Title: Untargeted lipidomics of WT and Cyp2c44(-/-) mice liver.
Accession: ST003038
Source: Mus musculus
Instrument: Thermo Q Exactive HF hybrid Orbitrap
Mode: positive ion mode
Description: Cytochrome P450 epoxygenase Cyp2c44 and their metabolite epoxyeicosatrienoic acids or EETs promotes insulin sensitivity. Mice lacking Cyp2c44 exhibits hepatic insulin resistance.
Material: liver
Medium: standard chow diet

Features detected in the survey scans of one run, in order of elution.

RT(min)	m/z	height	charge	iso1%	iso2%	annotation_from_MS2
8.93	311.2577	1.3e7	1	19	-	C19H35O3+
8.94	1576.2229	1.4e7	1	87	50
8.95	762.6020	2.2e8	1	46	13
8.95	339.2889	3.3e7	1	23	3	C21H39O3+
8.95	601.5185	2.5e7	1	41	10	C39H70O5 [M+H-H2O]+
8.96	636.5566	1.6e9	1	44	10	DG 36:3, C39H70O5 [M+NH4]+
8.96	610.5413	1.3e9	1	41	9
8.96	337.2733	5.9e7	1	23	2	C21H37O3+
8.96	313.2733	3.5e7	1	20	2	C19H37O3+
8.96	1229.0605	3.4e7	1	87	40
8.96	575.5028	2.6e7	1	40	9
8.96	1203.0459	2.4e7	1	87	34
8.96	619.5300	2.0e7	1	47	10
8.96	1255.0758	1.8e7	1	95	41
8.98	814.6329	2.0e8	1	53	14	PC 38:2, C46H88NO8P [M+H]+
8.98	811.6697	1.8e8	1	54	16	SM 42:3;O2, C47H91N2O6P [M+H]+
9.00	785.6544	2.7e8	1	52	14	SM 40:2;O2, C45H89N2O6P [M+H]+
9.00	796.5860	2.8e7	1	47	-
9.00	848.6542	1.7e7	1	56	-
9.02	759.6388	5.0e8	1	49	12	SM 38:1;O2, C43H87N2O6P [M+H]+
9.02	746.5709	9.1e7	1	47	11
9.02	840.6487	4.5e7	1	54	-
9.02	712.5884	4.2e7	1	51	-	C45H74O5 [M+NH4]+
9.02	804.5916	2.2e7	1	53	-	C47H83NO7P+
9.03	285.2211	7.8e7	1	22	3
9.03	772.5867	5.2e7	1	45	14
9.03	644.5619	3.2e7	1	43	-
9.03	850.6692	1.2e7	1	48	11	PC O-42:5, C50H92NO7P [M+H]+
9.04	686.5728	1.6e8	1	50	-	DG 40:6, C43H72O5 [M+NH4]+
9.04	566.5506	9.1e7	1	40	8	Cer 36:1;O2, C36H71NO3 [M+H]+
9.04	802.6332	7.9e7	1	50	14	PC 37:1, C45H88NO8P [M+H]+
9.04	780.5912	2.4e7	1	47	-	C45H83NO7P+
9.04	776.6173	2.3e7	1	50	14	PC 35:0, C43H86NO8P [M+H]+
9.04	828.6482	1.9e7	1	50	13	C47H91NO8P+
9.04	592.5662	1.2e7	1	46	10
9.04	548.5389	1.2e7	1	38	9	C36H70NO2+
9.04	890.6646	1.2e7	1	57	-	PC 44:6, C52H92NO8P [M+H]+
9.06	688.5877	2.1e8	1	46	11
9.06	598.5404	7.1e7	1	38	10	DG 33:1, C36H68O5 [M+NH4]+
9.06	824.6539	3.5e7	1	47	-	PC O-40:4, C48H90NO7P [M+H]+
9.06	831.6960	2.8e7	1	50	15
9.06	806.6063	1.6e7	1	49	-
9.07	799.6701	4.2e8	1	51	14	SM 41:2;O2, C46H91N2O6P [M+H]+
9.07	624.5570	1.2e8	1	42	10	DG 35:2, C38H70O5 [M+NH4]+
9.07	650.5726	5.8e7	1	45	12
9.07	714.6039	3.3e7	1	51	14
9.08	558.4880	3.1e7	1	41	8	C36H64NO3+
9.08	805.6800	2.3e7	1	51	14
9.08	758.5707	1.7e7	-	-	-	PC 34:2, C42H80NO8P [M+H]+
9.10	773.6548	4.5e8	1	48	12	SM 39:1;O2, C44H89N2O6P [M+H]+
9.10	541.4608	7.5e7	1	40	9	C36H61O3+
9.10	748.6230	6.1e7	1	46	12	PC O-34:0, C42H86NO7P [M+H]+
9.10	523.4502	3.6e7	1	40	8	C36H59O2+
9.10	762.6579	1.5e7	1	26	-
9.10	760.5862	1.4e7	-	-	-
9.11	842.6646	3.2e7	1	53	13	PC 40:2, C48H92NO8P [M+H]+
9.11	646.5775	2.2e7	1	46	-	C41H72O4 [M+NH4]+
9.11	866.6648	1.7e7	1	54	-
9.12	662.5726	5.7e8	1	46	-	DG 38:4, C41H72O5 [M+NH4]+
9.12	816.6491	1.3e8	1	52	14	PC 38:1, C46H90NO8P [M+H]+
9.12	341.3048	1.2e7	1	24	-
9.12	868.6783	1.2e7	1	47	-	PC 42:3, C50H94NO8P [M+H]+
9.13	730.5755	3.2e7	1	48	15	C41H81NO7P+
9.13	269.2262	2.2e7	1	24	-
9.14	638.5726	1.6e9	1	44	10
9.14	339.2890	1.2e8	1	24	-	C21H39O3+
9.14	1233.0922	5.3e7	1	84	41
9.14	577.5182	4.9e7	1	37	9	C37H69O4+
9.14	603.5341	4.6e7	1	42	10	C39H72O5 [M+H-H2O]+
9.14	1259.1073	3.2e7	1	83	39	C78H148NO10+
9.14	790.6336	3.1e7	1	50	12	C44H89NO8P+
9.14	621.5451	1.7e7	1	49	10	C39H73O5+
9.16	612.5571	1.1e9	1	42	9	DG 34:1, C37H70O5 [M+NH4]+
9.16	664.5865	1.5e8	1	46	12
9.16	313.2734	5.0e7	1	22	-
9.16	1207.0777	4.8e7	1	80	34
9.16	595.5297	1.8e7	1	40	10
9.18	813.6855	1.0e9	1	53	15	SM 42:2;O2, C47H93N2O6P [M+H]+
9.18	586.5404	1.2e8	1	42	8	DG 32:0, C35H68O5 [M+NH4]+
9.18	1181.0622	1.7e7	1	84	33
9.21	787.6703	1.5e9	1	52	14
9.23	1574.3273	1.7e7	1	110	54
9.24	646.6138	5.3e7	1	48	10	Cer 42:3;O2, C42H79NO3 [M+H]+
9.25	620.5983	9.7e7	1	44	10
9.25	594.5818	4.9e7	1	45	8
9.25	784.6684	3.1e7	1	51	12	HexCer 40:1;O2, C46H89NO8 [M+H]+
9.25	690.6041	1.7e7	1	44	-	DG 40:4, C43H76O5 [M+NH4]+
9.27	626.5725	7.7e7	1	43	9	DG 35:1, C38H72O5 [M+NH4]+
9.27	652.5881	5.6e7	1	44	10	DG 37:2, C40H74O5 [M+NH4]+
9.27	827.7008	4.3e7	1	49	-
9.27	680.5832	4.2e7	1	44	12	TG 38:2, C41H74O6 [M+NH4]+
9.27	833.7113	3.0e7	1	55	14
9.27	706.5996	2.1e7	1	43	14	TG 40:3, C43H76O6 [M+NH4]+
9.28	776.6544	1.3e7	1	50	14	PC O-36:0, C44H90NO7P [M+H]+
9.29	801.6858	1.1e9	1	52	14
9.32	744.5938	2.7e8	1	53	15
9.32	634.6142	8.2e7	1	44	10	C41H79NO3 [M+H]+
9.32	727.5673	2.7e7	1	48	13
9.32	844.6801	2.7e7	1	57	18	PC 40:1, C48H94NO8P [M+H]+
9.33	269.2262	1.1e8	1	21	2
9.33	694.5985	4.6e7	1	46	10	TG 39:2, C42H76O6 [M+NH4]+
9.33	720.6150	2.6e7	1	50	13
9.33	870.6952	1.6e7	1	49	12	PC 42:2, C50H96NO8P [M+H]+
9.33	904.7617	1.5e7	1	57	-	C55H102NO8+
9.33	798.6839	1.3e7	1	49	-	HexCer 41:1;O2, C47H91NO8 [M+H]+
9.35	666.6040	3.3e8	1	46	11	DG 38:2, C41H76O5 [M+NH4]+
9.35	692.6196	6.9e7	1	48	9
9.35	608.5976	5.3e7	1	47	9
9.35	841.7174	1.3e7	1	53	16	SM 44:2;O2, C49H97N2O6P [M+H]+
9.36	640.5883	4.0e8	1	44	10	DG 36:1, C39H74O5 [M+NH4]+
9.36	339.2890	1.6e7	1	24	-	C21H39O3+
9.36	605.5491	1.4e7	1	46	11	C39H74O5 [M+H-H2O]+
9.36	341.3046	1.3e7	1	26	-
9.37	815.7014	1.5e9	1	53	15
9.37	614.5725	4.9e7	1	42	8	DG 34:0, C37H72O5 [M+NH4]+
9.37	828.6917	1.6e7	1	60	20
9.40	648.6296	5.1e8	1	47	11
9.42	630.6186	5.6e7	1	47	11	C42H80NO2+
9.42	812.7000	3.4e7	1	50	14	HexCer 42:1;O2, C48H93NO8 [M+H]+
9.42	708.6148	2.4e7	1	48	14	TG 40:2, C43H78O6 [M+NH4]+
9.42	1296.2480	1.6e7	1	100	51	C84H163N2O6+
9.43	1270.2327	2.4e7	1	87	42
9.45	622.6143	5.1e8	1	44	10	Cer 40:1;O2, C40H79NO3 [M+H]+
9.45	604.6027	6.5e7	1	46	12	C40H78NO2+
9.45	682.5989	2.7e7	1	50	13	TG 38:1, C41H76O6 [M+NH4]+
9.45	1244.2174	2.1e7	1	87	41	C80H159N2O6+
9.45	654.6039	1.8e7	1	45	10	C40H80NO5+
9.45	582.5821	1.5e7	1	39	-
9.46	829.7173	7.9e7	1	55	16
9.46	1515.0037	2.4e7	1	93	53
9.46	906.7774	1.4e7	1	61	25
9.46	656.5828	1.3e7	1	45	10
9.46	1464.9880	1.2e7	1	90	-
9.48	872.7115	2.9e7	1	55	15	PC 42:1, C50H98NO8P [M+H]+
9.48	990.7555	1.8e7	1	70	-	C65H96O6 [M+NH4]+
9.48	1040.7707	1.7e7	1	76	33
9.49	722.6304	2.3e7	1	47	12	TG 41:2, C44H80O6 [M+NH4]+
9.49	890.7819	2.1e7	1	58	-
9.49	662.6456	1.3e7	1	49	12	Cer 43:2;O2, C43H83NO3 [M+H]+
9.50	636.6299	2.8e8	1	47	11
9.50	694.6356	8.9e7	1	48	10	DG 40:2, C43H80O5 [M+NH4]+
9.50	618.6192	3.9e7	1	47	10	C41H80NO2+
9.50	940.7395	2.9e7	1	68	23	TG 58:12, C61H94O6 [M+NH4]+
9.50	696.6143	2.6e7	1	47	13
9.50	1440.9879	2.2e7	1	86	42
9.50	720.6511	1.2e7	1	46	-	DG 42:3, C45H82O5 [M+NH4]+
9.52	668.6197	8.2e7	1	45	10	DG 38:1, C41H78O5 [M+NH4]+
9.52	1467.0034	7.4e7	1	90	-
9.53	599.5034	1.5e7	1	43	-
9.53	642.6039	1.5e7	1	47	-	DG 36:0, C39H76O5 [M+NH4]+
9.54	269.2261	2.3e9	1	22	2
9.54	525.4658	1.6e7	1	40	-
9.54	213.1636	1.5e7	1	14	-
9.54	1066.9524	1.2e7	1	82	33
9.58	812.6568	8.2e8	1	61	19
9.58	795.6304	6.4e7	1	64	18
9.58	966.7555	2.7e7	1	73	-	TG 60:13, C63H96O6 [M+NH4]+
9.58	710.6305	1.6e7	1	44	12	TG 40:1, C43H80O6 [M+NH4]+
9.59	992.7709	1.8e8	1	71	-	TG 62:14, C65H98O6 [M+NH4]+
9.59	916.7416	3.1e7	1	67	-
9.59	1300.2802	1.8e7	1	84	41	C84H167N2O6+
9.59	888.7673	1.5e7	1	58	-	C55H102NO7+
9.61	650.6456	3.1e8	1	47	11	Cer 42:1;O2, C42H83NO3 [M+H]+
9.61	942.7554	1.3e8	1	68	-	TG 58:11, C61H96O6 [M+NH4]+
9.61	632.6347	4.4e7	1	47	11	C42H82NO2+
9.61	303.2317	1.5e7	1	23	-
9.64	1469.0191	7.2e7	1	90	44
9.65	664.6609	2.2e7	1	46	12	Cer 43:1;O2, C43H85NO3 [M+H]+
9.65	1495.0334	1.4e7	1	88	-
9.67	1020.8012	1.9e7	1	71	-	C67H102O6 [M+NH4]+
9.67	840.7091	1.2e7	1	68	-	TG 50:6, C53H90O6 [M+NH4]+
9.68	866.7255	3.6e7	1	64	-
9.68	696.6510	1.3e7	1	52	12
9.70	918.7566	3.5e8	1	66	-
9.70	892.7412	1.2e8	1	63	-
9.70	816.7089	4.2e7	1	58	-
9.70	790.6935	2.8e7	1	55	-	TG 46:3, C49H88O6 [M+NH4]+
9.70	764.6774	2.7e7	1	48	15
9.70	890.7829	2.4e7	1	64	-
9.70	738.6617	1.2e7	1	53	13
9.70	916.7977	1.2e7	1	63	-
9.71	944.7707	6.3e8	1	68	-	TG 58:10, C61H98O6 [M+NH4]+
9.71	842.7249	6.0e7	1	57	-	TG 50:5, C53H92O6 [M+NH4]+
9.73	269.2262	5.2e8	1	22	2
9.73	968.7705	1.6e8	1	69	-	TG 60:12, C63H98O6 [M+NH4]+
9.73	994.7860	1.3e8	1	73	-	TG 62:13, C65H100O6 [M+NH4]+
9.74	1472.0375	2.5e7	1	46	15
9.76	996.7992	8.1e7	1	72	29
9.78	970.7849	2.1e8	1	69	-
9.78	868.7408	1.2e8	1	61	-	TG 52:6, C55H94O6 [M+NH4]+
9.78	906.7566	4.7e7	1	62	-
9.78	880.7183	4.1e7	1	66	-
9.78	932.7716	3.3e7	1	64	-	TG 57:9, C60H98O6 [M+NH4]+
9.78	523.4501	2.1e7	1	41	6	C36H59O2+
9.78	856.7410	1.9e7	1	64	-	TG 51:5, C54H94O6 [M+NH4]+
9.78	830.7249	1.7e7	1	61	17	TG 49:4, C52H92O6 [M+NH4]+
9.78	1022.8166	1.5e7	1	80	38	C67H108NO6+
9.78	285.2211	1.2e7	1	25	-
9.79	541.4606	1.9e7	1	38	9	C36H61O3+
9.79	892.7978	1.4e7	1	58	-
